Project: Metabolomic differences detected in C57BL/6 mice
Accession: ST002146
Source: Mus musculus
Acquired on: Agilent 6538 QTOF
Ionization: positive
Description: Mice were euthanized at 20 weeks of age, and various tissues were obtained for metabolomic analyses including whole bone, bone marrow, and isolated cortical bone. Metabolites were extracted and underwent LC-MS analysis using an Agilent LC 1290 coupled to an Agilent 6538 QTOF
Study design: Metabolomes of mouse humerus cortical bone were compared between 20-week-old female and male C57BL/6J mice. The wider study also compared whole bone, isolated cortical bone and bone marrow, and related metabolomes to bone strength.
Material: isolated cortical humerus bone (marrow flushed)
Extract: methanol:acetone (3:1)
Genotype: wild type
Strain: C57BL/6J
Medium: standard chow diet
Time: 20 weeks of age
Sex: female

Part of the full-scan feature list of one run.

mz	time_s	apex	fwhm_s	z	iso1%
489.305	331	1.2e3	11	-	-
225.875	331	1.0e3	30	-	-
464.308	332	5.6e3	12	1	34
207.010	332	3.1e3	23	-	-
486.287	332	1.8e3	12	-	-
316.776	332	1.7e3	14	-	-
199.985	332	1.7e3	40	-	-
510.289	332	1.4e3	11	-	-
189.134	332	1.0e3	7	-	-
245.133	332	1.0e3	11	-	-
130.048	334	6.1e3	33	-	-
257.141	334	2.0e3	8	-	-
462.294	334	1.9e3	11	-	-
307.028	334	1.5e3	33	-	-
263.064	334	1.5e3	25	-	-
453.335	334	1.4e3	10	-	-
104.958	334	1.2e3	11	-	-
575.624	334	1.2e3	57	-	-
490.321	334	1.2e3	8	-	-
528.302	335	3.3e3	12	-	-
488.306	335	3.3e3	12	-	-
570.247	335	3.1e3	11	1	31
944.590	335	2.8e3	8	1	59
916.558	335	2.6e3	7	1	51
385.267	335	2.4e3	14	1	31
546.246	335	1.9e3	14	-	-
549.274	335	1.8e3	14	-	-
530.319	335	1.7e3	14	-	-
338.337	335	1.4e3	54	-	-
550.285	335	1.3e3	10	-	-
628.206	335	1.3e3	7	-	-
784.428	335	1.2e3	5	-	-
254.244	335	1.1e3	20	-	-
548.264	336	6.2e3	14	-	-
524.265	336	5.0e3	14	1	33
469.772	336	4.9e3	10	-	-
483.790	336	3.9e3	8	-	-
111.943	336	2.3e3	7	-	-
361.269	336	2.3e3	11	-	-
937.490	336	2.1e3	8	1	69
863.046	336	1.2e3	7	-	-
365.293	336	1.1e3	5	-	-
573.624	336	1.1e3	22	-	-
177.019	339	3.9e3	37	-	-
198.855	339	3.1e3	22	-	-
500.267	339	2.0e3	18	-	-
132.075	341	3.0e3	30	-	-
573.349	341	1.3e3	8	-	-
515.669	341	1.2e3	38	-	-
848.533	341	1.0e3	16	2	125
478.282	342	3.8e3	14	1	38
305.154	342	3.2e3	31	-	-
933.528	342	1.6e3	25	-	-
289.119	342	1.4e3	18	-	-
584.242	342	1.3e3	12	-	-
337.270	342	1.3e3	11	-	-
211.993	343	2.3e3	27	-	-
907.521	343	1.6e3	16	1	56
158.092	343	1.4e3	5	-	-
455.715	343	1.1e3	23	-	-
909.534	345	6.1e3	15	1	60
931.516	345	2.4e3	16	1	64
498.247	345	2.0e3	11	-	-
567.294	345	1.8e3	8	-	-
384.687	345	1.4e3	25	-	-
341.299	345	1.4e3	16	-	-
476.269	346	4.9e3	12	1	23
597.370	346	2.6e3	5	3	97
887.554	346	1.7e3	19	-	-
161.101	346	1.6e3	45	-	-
884.550	346	1.5e3	8	-	-
636.040	346	1.3e3	10	-	-
609.021	346	1.1e3	14	-	-
305.148	347	2.3e3	18	-	-
468.333	347	1.5e3	11	-	-
288.032	347	1.1e3	30	-	-
881.504	347	1.0e3	15	-	-
505.797	349	4.5e3	5	-	-
627.526	349	4.0e3	20	1	55
450.141	349	3.2e3	18	-	-
506.306	349	1.8e3	14	-	-
578.080	349	1.8e3	12	-	-
883.517	349	1.1e3	10	-	-
965.538	350	3.2e3	10	1	62
551.060	350	2.7e3	19	-	-
393.081	350	2.6e3	16	-	-
588.023	350	1.8e3	5	-	-
466.168	350	1.4e3	18	-	-
509.080	350	1.3e3	16	-	-
189.134	350	1.3e3	14	-	-
885.532	350	1.2e3	18	1	57
587.112	351	2.5e3	15	-	-
310.016	351	2.0e3	30	-	-
523.239	351	1.9e3	8	-	-
900.539	351	1.8e3	10	-	-
462.286	351	1.2e3	15	-	-
553.079	353	3.8e3	16	-	-
395.097	353	2.3e3	16	-	-
180.095	353	2.3e3	8	-	-
511.091	353	2.3e3	14	-	-
